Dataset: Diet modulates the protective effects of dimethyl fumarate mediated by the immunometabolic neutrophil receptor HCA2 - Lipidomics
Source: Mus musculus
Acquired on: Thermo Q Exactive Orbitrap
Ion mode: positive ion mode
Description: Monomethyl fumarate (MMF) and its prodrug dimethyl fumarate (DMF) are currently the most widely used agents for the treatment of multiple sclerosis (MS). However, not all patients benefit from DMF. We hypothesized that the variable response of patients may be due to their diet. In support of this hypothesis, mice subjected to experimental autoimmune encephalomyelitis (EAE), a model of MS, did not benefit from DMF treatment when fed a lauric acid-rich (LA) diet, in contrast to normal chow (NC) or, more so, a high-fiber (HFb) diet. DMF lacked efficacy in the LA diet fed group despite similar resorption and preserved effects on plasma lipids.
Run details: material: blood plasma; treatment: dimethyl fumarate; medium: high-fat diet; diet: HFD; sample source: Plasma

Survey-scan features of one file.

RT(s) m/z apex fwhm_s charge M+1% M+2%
76 875.4748 4.0e7 12 2 75 -
76 825.4095 3.8e7 7 2 76 -
76 781.3837 3.7e7 10 2 63 -
76 847.4222 3.5e7 7 2 54 -
76 897.4880 3.2e7 12 2 57 -
76 759.3707 3.2e7 10 2 76 -
76 905.4745 3.1e7 10 2 84 -
76 737.3578 2.9e7 7 2 49 -
76 663.3325 2.7e7 10 2 61 -
76 927.4872 2.6e7 7 2 95 -
76 715.3450 2.1e7 7 2 63 -
76 913.4611 2.1e7 10 2 71 -
76 869.9366 2.0e7 7 - - -
76 803.8989 1.9e7 10 - - -
76 611.3195 1.8e7 12 - - -
76 891.4476 1.8e7 7 - - -
76 919.5007 1.7e7 12 2 127 -
76 950.0022 1.6e7 10 - - -
76 1287.7034 1.5e7 10 1 53 -
79 787.4232 6.6e7 12 2 87 -
79 707.3586 6.0e7 12 2 70 -
79 831.4489 5.2e7 12 2 101 -
79 853.4617 4.0e7 12 2 80 -
79 655.3455 3.7e7 12 2 59 -
79 633.3326 2.8e7 10 2 80 -
79 641.3188 2.2e7 10 2 52 -
79 1347.7035 1.6e7 10 1 47 -
79 1391.7284 1.5e7 10 1 53 -
79 1243.6773 1.5e7 12 1 59 -
79 693.3322 1.5e7 10 - - -
79 1331.7281 1.4e7 12 1 68 -
92 427.2637 1.3e7 13 1 25 -
102 279.1144 3.7e7 10 1 15 4
137 518.3215 6.1e7 13 1 30 5
137 468.3060 3.2e7 13 1 26 4
145 590.3187 1.5e7 12 1 34 -
146 568.3370 2.4e8 12 1 34 7
146 494.3217 1.1e8 15 1 29 4
149 1085.6490 2.9e7 21 1 58 -
149 1111.6653 2.9e7 12 1 65 28
149 1109.6493 2.8e7 10 1 58 -
149 566.3191 2.1e7 17 1 34 -
149 1037.6520 1.9e7 12 1 66 -
149 1013.6517 1.3e7 10 1 53 -
152 1087.6673 1.7e8 11 1 66 20
152 526.3265 2.6e7 16 1 29 9
155 544.3373 1.3e9 16 1 30 6
157 1063.6674 2.6e8 14 1 60 21
159 520.3371 1.9e9 15 1 29 5
159 1039.6672 3.7e8 11 1 53 19
159 502.3266 5.2e7 13 1 21 7
162 482.3214 1.5e7 13 1 24 -
162 1580.9772 1.2e7 8 1 97 60
163 1061.6479 5.1e7 12 1 67 -
166 455.2695 8.7e7 10 1 28 3
166 542.3181 4.3e7 12 1 27 -
171 1015.6603 2.1e7 24 1 58 -
171 1037.6466 1.5e7 9 1 52 -
174 546.3515 1.3e8 11 1 32 6
174 1042.6839 1.5e7 14 - - -
174 1088.6664 1.3e7 14 - - -
174 592.3328 1.3e7 13 1 36 -
177 570.3513 2.8e8 14 1 34 7
177 1065.6806 4.6e7 14 1 62 22
177 518.3183 3.4e7 25 1 25 -
184 1013.6480 7.0e7 23 1 58 -
186 496.3368 2.6e9 13 1 27 5
186 991.6669 6.9e8 13 1 55 17
186 478.3262 7.9e7 13 1 25 4
186 1508.9786 2.9e7 13 1 79 39
186 1486.9973 1.3e7 11 1 115 44
192 1024.7257 4.1e7 14 1 54 18
192 572.3673 2.5e7 14 1 36 -
194 529.3958 1.9e8 14 1 29 6
194 1017.6820 1.8e8 14 1 56 19
194 1039.6640 3.9e7 14 1 57 -
194 528.3895 1.3e7 14 - - -
198 522.3523 1.2e9 12 1 28 5
198 1043.6975 1.5e8 12 1 62 20
198 1050.7410 4.4e7 12 1 57 18
198 504.3416 3.0e7 12 1 26 -
198 1072.7228 1.5e7 15 1 51 -
200 1065.6791 4.5e7 15 1 59 21
200 544.3340 4.3e7 17 1 26 4
203 540.3624 1.7e7 14 1 27 -
206 674.4398 1.2e7 17 3 112 -
209 548.3675 4.6e7 11 1 29 6
209 914.5913 1.8e7 17 2 100 -
209 659.7648 1.5e7 19 3 110 -
209 630.4142 1.4e7 17 3 96 -
209 645.0896 1.4e7 17 3 98 -
209 936.6044 1.3e7 17 2 111 -
212 870.5654 2.6e7 17 2 95 -
212 892.5784 2.3e7 17 2 101 -
214 482.3576 3.0e7 14 1 26 5
214 848.5525 2.4e7 17 2 90 -
217 510.3525 8.3e7 14 1 27 5
217 826.5396 2.2e7 19 2 86 -
217 804.5267 1.7e7 17 2 82 -
220 616.1733 1.3e7 15 1 43 10
223 508.3739 2.1e7 13 1 29 4
241 524.3685 3.5e9 10 1 29 6
241 1047.7298 8.2e8 10 1 60 20
241 1069.7118 1.5e8 19 1 62 20
241 506.3580 8.9e7 10 1 31 5
241 1593.0721 5.3e7 10 1 105 41
241 1593.5747 2.2e7 10 2 255 -
241 1331.3925 2.0e7 10 2 151 -
241 1571.0904 1.8e7 10 1 86 -
241 1070.2134 1.6e7 15 1 30 -
244 550.3835 5.7e7 13 1 32 5
244 1073.7455 1.7e7 11 1 66 22
246 482.3221 1.4e7 10 1 28 -
249 546.3505 2.0e8 12 1 30 5
249 487.2775 4.2e7 12 1 25 4
263 538.3861 3.7e7 11 1 31 6
289 552.4022 3.0e7 10 1 31 6
289 574.3839 1.4e7 9 1 31 6
351 675.6767 7.0e7 9 1 50 12
351 338.3415 5.6e7 9 1 25 3
351 360.3234 1.4e7 9 1 25 -
358 580.4337 1.4e7 14 1 32 7
418 675.5433 2.5e7 13 1 40 9
420 778.5373 1.9e7 17 1 49 -
423 1372.7933 1.3e7 11 1 72 30
426 804.5521 9.0e7 16 1 50 15
426 854.5679 8.8e7 13 1 56 17
426 876.5496 1.6e7 13 1 56 15
426 826.5340 1.6e7 16 1 51 -
429 701.5580 1.3e8 13 1 44 10
429 723.5396 4.2e7 13 1 44 10
438 754.5366 7.2e7 15 1 46 12
438 776.5186 1.3e7 12 1 45 -
444 830.5672 5.5e8 12 1 54 15
444 852.5483 7.3e7 15 1 54 -
444 608.4630 2.5e7 12 1 37 8
446 780.5517 4.1e8 18 1 50 13
446 802.5333 5.5e7 15 1 51 -
449 730.5362 1.5e8 13 1 45 11
449 752.5183 2.1e7 13 1 47 -
457 778.5333 6.5e7 22 1 48 -
457 792.5510 1.5e7 16 1 51 15
461 756.5518 6.6e8 19 1 47 12
461 689.5571 6.5e7 16 1 43 10
461 1584.0929 2.1e7 19 1 100 -
464 806.5671 1.8e9 17 1 50 14
464 828.5476 1.0e8 17 1 51 -
464 1612.1258 6.5e7 14 1 98 54
464 1562.1107 4.5e7 14 1 106 -
464 1634.1080 2.7e7 14 1 105 65
471 719.5677 1.5e7 16 1 51 -
474 599.5015 5.2e7 12 1 43 10
474 876.5567 2.8e7 12 1 46 -
477 1564.1267 5.7e7 17 1 97 51
477 1586.1081 2.3e7 17 1 98 -
480 782.5681 1.5e9 17 1 49 14
480 856.5825 1.7e8 16 1 56 17
480 804.5490 9.9e7 23 1 51 -
480 625.5174 4.8e7 13 1 44 10
480 902.5727 2.1e7 13 1 45 13
484 768.5529 5.6e7 16 1 47 11
488 575.5019 1.5e7 14 1 41 -
488 878.5662 1.4e7 22 1 54 -
491 794.5675 4.1e7 19 1 49 14
494 601.5179 1.4e7 12 1 40 8
497 756.5528 5.2e8 16 1 46 12
497 744.5531 1.0e8 16 1 47 12
497 778.5344 6.1e7 12 1 50 -
497 854.5652 2.0e7 19 1 54 -
500 1194.8163 3.7e7 12 1 80 34
500 805.6203 3.5e7 12 - - -
503 1562.1106 2.5e7 13 1 100 59
506 806.5682 3.5e9 18 1 51 16
506 1612.1273 2.8e8 14 1 101 58
506 1509.1328 1.1e8 11 1 97 53
506 828.5487 8.0e7 26 1 50 -
506 770.5680 4.3e7 20 1 49 17
506 1634.1089 3.6e7 18 1 115 70
510 703.5734 9.7e8 18 1 44 10
510 725.5549 3.0e7 20 1 45 11
510 1531.1145 2.0e7 14 1 106 62
510 1406.1382 1.6e7 14 1 92 47
510 806.5067 1.5e7 18 1 61 20
514 706.5366 6.5e7 17 1 40 10
514 1638.1425 5.8e7 17 1 104 57
514 1535.1524 1.3e7 17 1 88 54
517 832.5829 7.3e8 17 1 53 16
517 854.5648 4.1e7 16 1 53 -
517 1664.1592 1.5e7 13 1 87 56
517 1660.1247 1.4e7 17 1 114 67
520 738.6459 3.0e8 12 1 45 11
520 792.5889 6.5e7 16 1 51 10
520 760.6278 3.3e7 12 1 46 -
520 794.5673 1.4e7 16 1 58 -
520 737.6401 1.3e7 12 - - -
523 732.5530 2.9e8 16 1 45 11
526 804.5487 7.6e7 21 1 50 -
526 1514.1127 4.2e7 14 1 97 -
526 1586.1092 3.6e7 17 1 121 -
526 858.5980 3.4e7 24 1 54 21
526 729.5896 3.1e7 14 1 49 14
526 1977.8912 1.6e7 11 - - -
526 1978.3949 1.4e7 17 1 53 -
530 782.5687 7.4e9 18 1 49 13
530 1564.1293 1.1e9 18 1 98 50
530 786.5779 2.9e7 18 - - -
530 2345.6879 2.1e7 11 1 193 -
530 2346.1879 1.5e7 11 2 276 -
530 764.5221 1.5e7 18 1 46 -
530 2358.1849 1.4e7 11 1 77 81
530 1966.9025 1.4e7 11 1 87 70
534 782.6290 2.7e7 18 1 46 -
534 782.6657 1.5e7 18 - - -
537 808.5828 2.8e9 17 1 51 14
537 1590.1433 4.3e8 14 1 99 52
537 1616.1587 1.3e8 14 1 99 53
537 570.5457 3.8e7 14 1 36 10
537 830.5649 2.7e7 14 1 53 -
541 805.6198 4.8e7 13 1 52 -
544 1567.1435 3.0e8 25 - - -
544 1540.1273 2.5e8 17 1 91 -
544 758.5114 2.9e7 18 1 46 20
546 758.5689 7.9e9 21 1 47 12
546 1516.1299 1.9e9 14 1 95 47
546 2273.6867 1.8e7 14 1 200 -
550 1538.1095 3.7e7 18 1 114 -
550 2296.6717 3.2e7 11 1 73 48
550 1543.5897 1.7e7 18 - - -
550 1918.3960 1.7e7 11 1 55 57
550 2298.1821 1.5e7 14 1 55 -
550 2295.6746 1.3e7 15 - - -
550 1538.6080 1.3e7 15 1 65 64
554 1542.1435 6.1e8 18 1 98 49
554 1568.1547 2.0e8 28 1 86 41
554 780.5495 9.9e7 21 1 44 -
554 790.5711 1.9e7 15 1 56 -
554 1498.0826 1.8e7 11 1 81 43
554 1564.6270 1.8e7 19 2 187 -
554 1551.6194 1.3e7 15 2 111 -
554 1557.0943 1.3e7 15 1 41 -
558 784.5834 3.1e9 19 1 49 13
558 834.5984 2.0e8 19 1 57 13
558 740.5223 3.3e7 15 - - -
558 599.5016 1.5e7 11 - - -
558 1956.9144 1.5e7 15 1 60 -
558 1956.4158 1.4e7 15 1 91 -
558 2348.7030 1.2e7 15 1 75 50
562 806.5653 8.2e7 18 1 48 -
562 820.5824 4.1e7 17 1 52 16
562 1524.0980 1.8e7 14 1 91 53
562 1550.1146 1.6e7 14 1 99 91
565 766.5372 4.4e7 13 1 50 -
565 625.5181 1.9e7 17 1 51 -
569 775.5945 3.5e7 14 1 48 -
569 720.5534 1.9e7 14 1 42 -
569 798.5909 1.6e7 18 - - -
572 753.6132 1.8e9 18 1 45 11
572 1506.2178 6.9e7 15 1 88 40
572 830.5653 4.0e7 31 1 52 -
572 1511.1730 2.6e7 14 1 92 48
572 716.5219 1.4e7 15 1 43 -
575 808.5844 3.3e9 19 1 51 19
575 1616.1605 2.7e8 15 1 102 67
575 1561.1895 2.5e8 15 1 96 52
575 1592.1604 1.5e8 19 1 94 56
575 752.6071 1.1e8 18 - - -
575 1695.1393 7.2e7 15 1 111 65
575 1537.1891 6.4e7 15 1 90 49
575 792.5898 3.9e7 28 1 50 -
575 1640.1654 3.6e7 15 1 96 -
575 1560.1825 1.8e7 15 - - -
579 627.5339 4.1e8 15 1 44 10
579 904.5897 1.7e8 15 1 55 16
579 887.5631 6.1e7 15 1 53 15
579 746.5695 4.4e7 18 1 47 8
579 1775.1220 2.7e7 15 1 55 -
579 818.6032 2.6e7 18 1 57 -
579 1791.1453 2.6e7 15 1 106 64
579 1671.1348 2.3e7 15 1 87 47
579 909.5445 1.3e7 18 1 47 -
583 834.5992 8.3e8 18 1 54 16
583 766.5742 2.1e8 18 1 49 -
583 1642.1749 7.3e7 18 1 101 70
583 1587.2053 2.2e7 18 1 95 47
583 1574.1493 2.2e7 14 1 114 77
583 742.5382 1.9e7 14 1 54 -
583 1668.1936 1.7e7 14 1 95 57
583 748.5275 1.6e7 14 1 51 -
583 1600.1665 1.3e7 18 1 98 66
583 1721.1541 1.2e7 14 1 108 49
590 856.5814 2.7e7 23 1 57 -
593 796.5852 3.9e8 19 1 51 14
593 807.6372 2.1e8 16 1 50 13
593 603.5346 4.0e7 16 1 41 10
593 822.5996 3.7e7 16 1 54 16
593 880.5904 1.4e7 16 1 53 -
597 818.5664 2.8e7 16 1 48 -
597 829.6186 2.5e7 16 1 52 15
600 663.4542 7.1e8 16 1 47 12
600 1342.9279 2.7e8 12 1 96 45
600 680.4799 1.2e8 16 1 47 11
600 607.3909 1.2e8 16 1 41 9
600 685.4351 6.2e7 16 1 48 11
600 1347.8814 5.7e7 9 1 95 -
600 766.5386 3.9e7 12 1 46 -
600 551.3284 3.6e7 16 1 41 -
600 708.5115 3.3e7 16 1 45 11
600 495.2657 2.0e7 16 1 29 -
600 711.5662 1.5e7 12 1 43 -
600 723.5102 1.3e7 16 - - -
603 860.6160 4.7e7 16 1 55 -
605 742.5751 7.8e7 16 1 46 -
605 790.5723 3.5e7 20 1 54 -
609 768.5911 3.8e8 20 1 49 13
609 772.5856 3.8e8 17 1 50 13
613 810.6004 4.6e8 18 1 51 15
613 794.6056 3.7e8 18 1 52 13
613 832.5827 5.0e7 18 1 51 -
613 816.5870 4.3e7 15 1 50 -
613 724.5283 2.7e7 11 1 45 -
613 799.6035 2.2e7 20 1 31 7
620 1644.1930 1.7e7 20 1 97 -
623 834.6008 1.6e9 17 1 53 19
623 856.5812 9.8e7 14 1 57 20
623 1668.1928 5.8e7 14 1 107 67
623 1691.1780 2.2e7 14 - - -
626 734.5698 8.9e8 17 1 45 11
626 744.5899 1.3e8 17 1 45 11
626 731.6068 1.2e8 13 1 45 11
626 1568.1607 4.7e7 13 1 101 -
626 756.5511 4.0e7 13 1 50 -
626 820.6209 2.7e7 17 1 50 -
626 1590.1418 1.6e7 13 1 102 67
626 1468.1298 1.4e7 10 - - -
626 833.6534 1.2e7 13 - - -
630 792.5887 2.9e7 14 1 49 -
630 771.6077 2.6e7 14 1 23 -
630 627.5345 1.6e7 17 1 54 -
630 1516.1276 1.3e7 14 1 101 56
633 1494.1459 5.6e7 14 1 96 45
633 1594.1765 4.3e7 17 1 93 -
637 760.5854 4.1e9 17 1 47 12
637 1520.1625 4.0e8 14 1 93 46
637 782.5658 1.1e8 21 1 45 -
637 1542.1431 5.9e7 14 1 104 53
637 822.5990 5.3e7 14 1 51 16
637 2302.7230 2.8e7 14 - - -
637 1922.9351 2.0e7 14 - - -
637 1542.6458 1.3e7 14 1 67 -
644 786.6005 7.8e8 16 1 49 14
644 1546.1763 7.2e7 14 1 91 49
644 1592.1584 2.0e7 14 1 129 -
644 783.6378 1.5e7 13 1 52 -
647 1570.1777 1.5e8 13 1 94 55
647 836.6140 1.2e8 19 1 54 17
647 684.2036 1.6e7 13 - - -
650 810.6013 7.8e9 19 1 51 15
650 1620.1946 1.0e9 16 1 104 57
650 1646.2063 2.5e7 16 1 97 49
650 2429.7845 2.5e7 16 1 180 -
653 810.5383 3.9e7 19 1 56 -
653 2430.2846 2.0e7 12 2 222 -
653 810.7034 1.8e7 16 1 48 -
656 820.6194 1.9e7 18 1 55 13
656 2036.4816 1.6e7 16 2 128 -
656 2451.7687 1.3e7 16 2 152 -
660 832.5805 9.5e7 22 1 50 -
660 1642.1743 4.6e7 16 1 126 69
660 1642.6762 1.8e7 10 1 73 27
663 1618.1753 2.7e7 13 1 112 -
663 809.6527 2.7e7 15 - - -
666 1596.1917 2.0e8 12 1 98 65
666 1546.1779 1.2e7 20 - - -
669 786.5254 4.3e7 20 1 54 -
669 786.6989 2.1e7 17 1 44 -
671 786.6015 7.6e9 20 1 49 14
671 1572.1946 1.0e9 17 1 98 50
671 2357.7875 2.0e7 11 1 229 -
671 2358.2861 1.3e7 11 2 345 -
674 2379.7701 1.6e7 17 2 151 -
677 786.5415 3.6e7 23 1 42 -
680 1594.1759 5.1e7 26 1 116 -
680 1554.1473 4.5e7 14 1 103 45
680 1594.6757 1.6e7 19 1 85 32
683 768.5556 8.3e7 14 1 45 12
683 627.5346 2.8e7 14 1 43 9
686 808.5819 1.3e8 29 1 49 -
688 876.5699 1.7e7 15 1 49 17
692 832.5820 1.5e7 22 1 55 -
695 718.5751 1.6e7 16 1 41 -
695 748.5861 1.3e7 16 1 46 10
698 796.6216 7.2e7 16 1 54 14
698 824.6153 2.9e7 16 1 61 15
702 858.5971 9.3e7 23 1 56 18
702 822.6374 4.7e7 17 1 56 -
702 744.5541 4.2e7 13 1 45 12
702 862.6309 3.8e7 17 1 52 19
702 1622.2095 2.4e7 17 1 102 92
702 603.5346 1.9e7 13 1 41 -
702 1580.1617 1.4e7 13 1 92 61
